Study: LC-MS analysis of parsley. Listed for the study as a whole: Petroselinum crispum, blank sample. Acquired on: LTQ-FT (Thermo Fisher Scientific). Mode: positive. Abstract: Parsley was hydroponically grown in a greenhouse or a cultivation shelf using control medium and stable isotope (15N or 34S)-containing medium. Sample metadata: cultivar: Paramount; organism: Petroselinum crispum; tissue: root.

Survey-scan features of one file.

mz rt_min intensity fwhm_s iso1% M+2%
724.5677 10.91 1.5e4 16 - -
366.7903 10.91 1.4e4 18 - -
606.6081 10.91 1.3e4 11 - -
506.7241 10.91 1.3e4 21 - -
434.7263 10.91 1.3e4 16 - -
590.6342 10.91 1.3e4 22 - -
456.7083 10.91 1.3e4 19 - -
364.7918 10.95 7.9e4 21 - -
382.7639 10.95 4.3e4 18 - -
298.8024 10.95 3.5e4 16 - -
348.8180 10.95 2.8e4 21 - -
690.6218 10.95 2.5e4 18 - -
790.5580 10.95 2.1e4 16 15 65
450.7519 10.95 2.0e4 18 - -
640.6054 10.95 2.0e4 14 - -
608.6576 10.95 1.8e4 18 - -
774.5843 10.95 1.5e4 16 - -
524.6960 10.95 1.3e4 18 - -
448.7535 10.98 9.3e4 18 - -
616.6771 10.98 6.4e4 20 - -
206.8862 10.98 5.7e4 16 - -
516.7412 10.98 5.6e4 18 - -
550.6875 10.98 4.5e4 18 - -
466.7259 10.98 4.4e4 16 - -
432.7796 10.98 3.9e4 21 - -
600.7033 10.98 3.7e4 20 - -
534.7135 10.98 2.8e4 20 - -
618.6748 10.98 2.5e4 20 - -
702.6371 10.98 2.3e4 18 - -
500.7677 10.98 1.5e4 21 - -
518.7397 10.98 1.3e4 20 - -
632.6512 11.02 6.8e4 11 - -
700.6389 11.02 4.6e4 11 - -
684.6653 11.02 3.4e4 11 - -
716.6129 11.02 3.3e4 11 - -
784.6011 11.02 3.2e4 9 - -
768.6271 11.02 3.0e4 9 - -
634.6490 11.02 2.7e4 11 - -
718.6112 11.02 2.1e4 11 - -
852.5894 11.02 1.9e4 9 - -
